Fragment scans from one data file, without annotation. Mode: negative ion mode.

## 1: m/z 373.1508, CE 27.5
373.1508, 10.00 / 169.0861, 50.88 /
161.0444, 5.40 / 153.0918, 3.20 /
128.0345, 3.10 / 125.0960, 22.40 /
123.0803, 13.70 / 113.0228, 5.80 /
101.0230, 12.81 / 95.0487, 3.50 /
89.0230, 3.80 / 85.0281, 6.90 /
83.0125, 4.60 / 73.0280, 9.40 /
71.0124, 18.90 / 59.0124, 100.00

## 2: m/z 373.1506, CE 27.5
373.1500, 9.50 / 287.1499, 3.90 /
161.0448, 4.10 / 151.0755, 5.40 /
119.0336, 7.50 / 113.0230, 9.50 /
101.0230, 24.50 / 89.0229, 19.10 /
85.0280, 6.20 / 83.0124, 4.90 /
73.0280, 20.10 / 71.0124, 21.80 /
59.0124, 100.00

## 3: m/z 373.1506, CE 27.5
373.1506, 29.49 / 331.1397, 3.50 /
287.1502, 5.70 / 169.0862, 3.30 /
161.0445, 5.40 / 151.0756, 9.30 /
119.0336, 7.20 / 113.0231, 10.40 /
101.0230, 28.10 / 89.0230, 18.20 /
85.0280, 9.60 / 83.0123, 5.40 /
73.0280, 19.49 / 71.0124, 26.61 /
59.0124, 100.00

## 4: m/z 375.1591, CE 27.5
249.0549, 29.30 / 231.0441, 7.60 /
215.0666, 4.00 / 171.0766, 35.30 /
153.0657, 5.60 / 128.0340, 100.00 /
127.0864, 11.40 / 120.0111, 13.60 /
113.0958, 16.89 / 86.0233, 14.10

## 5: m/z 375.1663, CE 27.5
171.1017, 41.31 / 161.0445, 5.30 /
127.1116, 13.70 / 113.0231, 6.20 /
101.0230, 11.00 / 85.0281, 6.40 /
83.0124, 4.10 / 73.0281, 10.90 /
71.0487, 4.20 / 71.0124, 17.90 /
59.0124, 100.00

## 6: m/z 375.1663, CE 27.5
119.0337, 3.10 / 113.0231, 4.60 /
101.0231, 10.30 / 89.0230, 8.10 /
73.0280, 11.20 / 71.0124, 11.00 /
59.0124, 100.00

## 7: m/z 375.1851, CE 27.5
375.1867, 5.90 / 360.1557, 8.60 /
359.1540, 100.00 / 292.0927, 6.20 /
291.0912, 94.68 / 161.0630, 4.10 /
159.0835, 8.80 / 96.9682, 6.40 /
78.9577, 15.60

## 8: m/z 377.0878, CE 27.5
317.0670, 10.20 / 179.0341, 75.00 /
137.0233, 16.00 / 135.0440, 100.00 /
93.0332, 29.00 / 91.0539, 5.90 /
59.0124, 6.50

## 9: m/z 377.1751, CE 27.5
377.1791, 13.31 / 359.1667, 3.30 /
248.1323, 10.90 / 215.0677, 4.20 /
171.0765, 38.21 / 161.0995, 58.50 /
153.0657, 6.00 / 128.0341, 100.00 /
127.0864, 9.50 / 86.0233, 15.41 /
59.0125, 6.90

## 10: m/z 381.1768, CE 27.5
59.0124, 100.00

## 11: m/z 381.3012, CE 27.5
256.2367, 3.70 / 255.2329, 100.00 /
143.0702, 66.99 / 125.0595, 66.31 /
97.0643, 7.10 / 96.9586, 3.80 /
72.9918, 4.80

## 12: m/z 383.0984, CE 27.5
323.0730, 6.80 / 179.0341, 100.00 /
135.0439, 85.89 / 134.0362, 6.30 /
59.0124, 6.70

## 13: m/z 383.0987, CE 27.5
323.0985, 3.50 / 179.0341, 47.90 /
135.0439, 51.61 / 96.9587, 100.00 /
59.0124, 5.90

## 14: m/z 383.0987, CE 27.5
179.0341, 97.31 / 135.0439, 100.00 /
134.0362, 3.70

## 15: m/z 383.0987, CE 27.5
383.0985, 7.70 / 179.0341, 90.82 /
135.0439, 100.00 / 134.0362, 4.30

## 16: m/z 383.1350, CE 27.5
383.1341, 6.60 / 341.1249, 5.60 /
323.0979, 10.60 / 180.0746, 3.10 /
179.0705, 100.00 / 161.0599, 6.10 /
161.0446, 4.80 / 121.0282, 27.29 /
117.0697, 3.30 / 113.0233, 7.00 /
101.0232, 7.90 / 89.0229, 5.30 /
85.0280, 6.00 / 83.0126, 3.20 /
73.0280, 5.50 / 71.0123, 8.70 /
59.0124, 32.69 / 57.0332, 29.00

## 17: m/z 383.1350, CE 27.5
323.0981, 12.10 / 179.0705, 100.00 /
121.0283, 29.59 / 113.0231, 4.90 /
101.0232, 5.20 / 89.0229, 5.40 /
85.0280, 3.10 / 71.0124, 7.50 /
59.0124, 22.60 / 57.0332, 27.49

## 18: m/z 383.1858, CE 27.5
96.9587, 100.00 / 59.0124, 4.20

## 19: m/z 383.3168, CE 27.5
383.3165, 3.40 / 256.2365, 3.80 /
255.2329, 100.00 / 145.0859, 65.38 /
127.0752, 19.60 / 99.0801, 15.70

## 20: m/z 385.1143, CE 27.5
341.1249, 5.20 / 299.1140, 12.60 /
281.1031, 33.59 / 161.0445, 8.80 /
143.0333, 3.40 / 119.0489, 46.80 /
119.0349, 7.80 / 113.0230, 23.80 /
101.0230, 41.89 / 89.0230, 24.30 /
85.0280, 10.10 / 83.0124, 11.60 /
73.0280, 44.09 / 71.0124, 37.70 /
59.0124, 100.00

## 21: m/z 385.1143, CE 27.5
385.1141, 9.10 / 182.0532, 3.50 /
181.0498, 100.00 / 137.0596, 32.30 /
135.0439, 5.00 / 121.0283, 7.20 /
119.0489, 4.30 / 109.0645, 3.90 /
109.0281, 6.20 / 59.0124, 14.79

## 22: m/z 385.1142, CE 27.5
195.0289, 3.50 / 163.0390, 97.41 /
133.0285, 4.30 / 119.0489, 100.00 /
59.0124, 5.20

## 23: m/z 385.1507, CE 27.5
59.0124, 100.00

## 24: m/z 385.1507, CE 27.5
223.0971, 16.10 / 203.1069, 6.70 /
179.1068, 62.40 / 161.0962, 10.80 /
135.1167, 4.30 / 121.0646, 9.60 /
113.0230, 5.70 / 106.0410, 7.10 /
101.0231, 5.30 / 89.0230, 11.70 /
85.0280, 4.00 / 71.0124, 9.80 /
59.0124, 100.00

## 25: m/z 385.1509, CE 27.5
168.0844, 4.10 / 59.0124, 100.00

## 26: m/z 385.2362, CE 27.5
385.2365, 17.30 / 304.2364, 5.90 /
303.2330, 100.00 / 259.2433, 7.40 /
59.0124, 25.81

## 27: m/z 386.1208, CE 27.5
386.1206, 8.90 / 239.0672, 29.81 /
128.0341, 100.00 / 84.0440, 8.30 /
82.0283, 4.20

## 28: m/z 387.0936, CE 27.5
327.1082, 3.30 / 183.0290, 100.00 /
168.0054, 54.88 / 139.0389, 10.40 /
128.0340, 7.70 / 124.0153, 43.51 /
123.0439, 64.50 / 122.0360, 68.70 /
59.0124, 43.41

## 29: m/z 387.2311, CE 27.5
378.8771, 25.10 / 376.0070, 24.50 /
341.1125, 22.30 / 221.8483, 20.80 /
141.0158, 40.60 / 129.1662, 17.50 /
122.0364, 25.90 / 80.9376, 20.30 /
61.9872, 20.61 / 59.0124, 100.00

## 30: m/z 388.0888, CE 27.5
128.0341, 4.80 / 61.9869, 100.00

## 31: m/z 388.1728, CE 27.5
388.1730, 17.00 / 370.1617, 8.00 /
352.1515, 3.50 / 259.1299, 14.20 /
241.1191, 23.60 / 197.1289, 9.10 /
130.0861, 37.21 / 128.0341, 100.00

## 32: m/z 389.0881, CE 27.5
257.0828, 3.10 / 213.0916, 4.90 /
185.0596, 5.50 / 184.0521, 6.40 /
179.0341, 10.20 / 163.0390, 27.00 /
145.0282, 6.20 / 137.0232, 68.60 /
135.0439, 36.11 / 119.0490, 18.90 /
93.0331, 77.49 / 87.0073, 100.00 /
59.0124, 14.00

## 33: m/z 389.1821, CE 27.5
389.1817, 80.18 / 347.1712, 21.30 /
329.1604, 13.00 / 303.1813, 22.40 /
185.1174, 5.00 / 167.1076, 4.60 /
161.0447, 8.30 / 113.0230, 15.10 /
101.0230, 32.59 / 99.0073, 5.60 /
89.0229, 5.00 / 85.0280, 18.60 /
83.0123, 7.50 / 73.0280, 17.00 /
71.0124, 30.40 / 59.0124, 100.00

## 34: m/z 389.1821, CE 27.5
389.1821, 100.00 / 347.1719, 10.90 /
329.1613, 3.30 / 185.1176, 6.20 /
167.1067, 34.59 / 161.0447, 7.50 /
131.0338, 2.70 / 125.0231, 3.20 /
119.0337, 3.20 / 113.0230, 10.80 /
101.0230, 52.20 / 89.0229, 14.40 /
85.0279, 5.70 / 83.0124, 17.70 /
73.0280, 73.10 / 71.0124, 38.70 /
59.0124, 89.01

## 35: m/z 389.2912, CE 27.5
59.0124, 100.00

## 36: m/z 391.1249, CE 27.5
347.1348, 21.30 / 305.1241, 4.40 /
261.1344, 15.30 / 169.0861, 7.00 /
161.0445, 5.00 / 125.0596, 3.20 /
119.0338, 5.00 / 113.0231, 8.80 /
101.0230, 23.40 / 89.0230, 15.00 /
85.0281, 7.30 / 83.0124, 6.00 /
73.0280, 19.40 / 71.0124, 23.40 /
59.0124, 100.00

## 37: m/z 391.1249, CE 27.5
347.1348, 21.30 / 305.1241, 4.40 /
261.1344, 15.30 / 169.0861, 7.00 /
161.0445, 5.00 / 125.0596, 3.20 /
119.0338, 5.00 / 113.0231, 8.80 /
101.0230, 23.40 / 89.0230, 15.00 /
85.0281, 7.30 / 83.0124, 6.00 /
73.0280, 19.40 / 71.0124, 23.40 /
59.0124, 100.00

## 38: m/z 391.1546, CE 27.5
247.0394, 8.20 / 229.0286, 100.00 /
203.0493, 15.50 / 185.0382, 47.51 /
171.0773, 3.70 / 169.0609, 52.59 /
151.0504, 13.20 / 141.0484, 4.60 /
136.0064, 3.40 / 128.0341, 77.59 /
127.0500, 3.50 / 125.0708, 26.71 /
107.0601, 8.40 / 82.0284, 29.81 /
74.0055, 32.01 / 71.9901, 5.30 /
71.0125, 3.30 / 59.0125, 20.00

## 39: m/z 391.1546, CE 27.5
249.0550, 38.21 / 231.0440, 7.30 /
215.0669, 4.20 / 193.0499, 28.59 /
178.0262, 6.90 / 171.0766, 29.30 /
153.0659, 5.70 / 149.0595, 4.90 /
134.0361, 15.20 / 129.0909, 7.70 /
129.0378, 3.10 / 128.0341, 100.00 /
127.0864, 10.10 / 127.0500, 3.10 /
120.0112, 16.30 / 96.9587, 15.10 /
86.0233, 11.40

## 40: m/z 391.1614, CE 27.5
391.1610, 27.00 / 349.1508, 10.40 /
347.1344, 9.20 / 331.1401, 4.00 /
169.0861, 3.80 / 161.0446, 7.10 /
119.0334, 3.20 / 113.0595, 100.00 /
113.0227, 7.80 / 101.0230, 34.01 /
89.0230, 6.80 / 85.0282, 4.70 /
83.0124, 11.00 / 81.0696, 5.60 /
73.0281, 38.60 / 71.0124, 20.50 /
59.0124, 74.41

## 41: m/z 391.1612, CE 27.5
391.1611, 100.00 / 349.1508, 28.59 /
331.1396, 12.00 / 305.1629, 10.90 /
187.0967, 6.80 / 186.9798, 6.40 /
169.0861, 22.60 / 128.0342, 5.40 /
125.0959, 9.60 / 113.0229, 11.90 /
105.0180, 9.60 / 101.0229, 31.40 /
89.0231, 11.80 / 85.0278, 10.10 /
83.0124, 6.20 / 73.0281, 27.39 /
71.0124, 28.91 / 59.0124, 92.38

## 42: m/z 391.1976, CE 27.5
59.0124, 100.00

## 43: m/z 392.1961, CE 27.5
381.1858, 17.80 / 356.2184, 100.00 /
352.2931, 23.21 / 255.9057, 19.60 /
247.0315, 17.10 / 171.1134, 55.08 /
169.0969, 28.10 / 155.1175, 14.29 /
152.0721, 19.20 / 129.1024, 31.69 /
96.0889, 13.90 / 75.9287, 13.31 /
61.9869, 93.60 / 59.0124, 44.31

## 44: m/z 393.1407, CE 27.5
307.1040, 18.90 / 221.0660, 4.60 /
177.0947, 11.20 / 171.0765, 12.60 /
161.0446, 14.20 / 149.0445, 6.40 /
143.0340, 5.00 / 128.0341, 18.40 /
113.0231, 10.20 / 103.0387, 7.60 /
101.0231, 48.61 / 89.0230, 6.60 /
86.0233, 4.70 / 85.0281, 100.00 /
83.0125, 14.60 / 73.0281, 59.28 /
71.0124, 25.20 / 59.0125, 84.18

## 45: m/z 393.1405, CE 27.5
307.1040, 20.61 / 221.0673, 4.40 /
171.0653, 5.60 / 161.0446, 16.10 /
149.0446, 9.40 / 143.0338, 5.80 /
131.0343, 3.30 / 119.0342, 4.10 /
113.0231, 12.70 / 103.0387, 13.40 /
101.0231, 46.90 / 89.0231, 7.30 /
85.0281, 100.00 / 83.0124, 11.90 /
73.0281, 65.58 / 71.0124, 23.21 /
59.0124, 84.42

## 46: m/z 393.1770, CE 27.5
307.1764, 8.40 / 101.0231, 10.00 /
85.0281, 7.30 / 73.0281, 6.00 /
71.0124, 7.10 / 59.0124, 100.00

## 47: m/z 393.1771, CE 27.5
59.0124, 100.00

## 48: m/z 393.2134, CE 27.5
59.0124, 100.00

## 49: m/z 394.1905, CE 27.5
345.2011, 6.70 / 344.1980, 100.00 /
215.1395, 23.00 / 203.0819, 13.79 /
197.1287, 4.80 / 159.0915, 4.60 /
157.1337, 3.90 / 116.0492, 11.00 /
74.0233, 20.61 / 59.0124, 6.40

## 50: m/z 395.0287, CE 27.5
135.0287, 12.90 / 128.0340, 4.20 /
116.9272, 4.70 / 96.9587, 100.00

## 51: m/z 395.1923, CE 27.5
59.0124, 100.00

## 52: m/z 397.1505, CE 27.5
397.1504, 75.88 / 355.1396, 24.90 /
337.1287, 5.20 / 199.0972, 5.70 /
175.0752, 7.00 / 162.0548, 5.30 /
161.0447, 7.10 / 155.1064, 6.20 /
136.0757, 4.40 / 119.0335, 4.50 /
113.0230, 12.90 / 101.0230, 63.92 /
89.0229, 16.10 / 85.0278, 7.20 /
83.0123, 21.00 / 73.0280, 88.18 /
71.0123, 46.90 / 59.0124, 100.00

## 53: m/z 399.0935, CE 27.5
151.0390, 17.90 / 107.0489, 100.00 /
71.0124, 5.00 / 59.0124, 19.70

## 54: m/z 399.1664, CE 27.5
59.0124, 100.00

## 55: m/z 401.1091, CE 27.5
341.1144, 17.40 / 197.0448, 85.30 /
182.0212, 39.70 / 179.0553, 5.30 /
166.9976, 13.50 / 153.0546, 20.20 /
138.0311, 44.90 / 137.0595, 17.20 /
137.0232, 100.00 / 123.0075, 34.11 /
119.0338, 6.30 / 101.0230, 5.50 /
95.0123, 3.70 / 93.0331, 67.38 /
89.0230, 12.90 / 73.0281, 4.10 /
71.0124, 9.90 / 59.0124, 62.79

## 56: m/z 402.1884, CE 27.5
402.1864, 17.50 / 384.1795, 5.40 /
366.1664, 3.40 / 342.1119, 7.70 /
273.1459, 12.70 / 255.1348, 22.00 /
211.1448, 9.60 / 179.0551, 3.40 /
144.1018, 35.50 / 128.0341, 100.00 /
89.0231, 6.70 / 71.0124, 4.50 /
59.0124, 21.59

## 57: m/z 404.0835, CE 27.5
179.0341, 21.70 / 135.0439, 10.30 /
61.9869, 100.00

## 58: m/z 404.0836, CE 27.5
330.1826, 39.40 / 314.1725, 9.50 /
285.1251, 5.10 / 203.0822, 5.30 /
201.1239, 8.60 / 156.0656, 7.40 /
129.0657, 8.30 / 116.0493, 5.00 /
113.0106, 3.60 / 93.0332, 93.70 /
87.0550, 6.90 / 74.0233, 8.50 /
73.0280, 3.10 / 61.9869, 100.00 /
59.0124, 59.81

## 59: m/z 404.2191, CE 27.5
331.1857, 4.20 / 330.1825, 72.51 /
314.1723, 5.60 / 285.1247, 7.90 /
241.1343, 5.10 / 203.0820, 9.40 /
201.1238, 18.70 / 183.1128, 3.60 /
156.0655, 13.50 / 129.0658, 4.90 /
116.0492, 9.50 / 113.0105, 7.60 /
93.0332, 17.30 / 87.0549, 3.60 /
74.0233, 14.10 / 61.9869, 18.90 /
59.0124, 100.00

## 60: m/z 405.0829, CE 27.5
363.1647, 6.10 / 317.0679, 5.30 /
273.0761, 4.50 / 179.0341, 80.52 /
161.0231, 22.00 / 137.0231, 64.70 /
135.0439, 100.00 / 134.0360, 3.40 /
133.0281, 7.00 / 111.0436, 8.80 /
109.0282, 6.10 / 101.0230, 3.80 /
93.0331, 65.82 / 87.0073, 93.41 /
73.0280, 3.60 / 71.0124, 4.90 /
61.9870, 6.60 / 59.0124, 27.00

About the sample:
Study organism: Physcomitrium patens
Acquired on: Q Exactive
Title: Reference metabolome of Physcomitrium patens, several tissues, redundant spectra removed
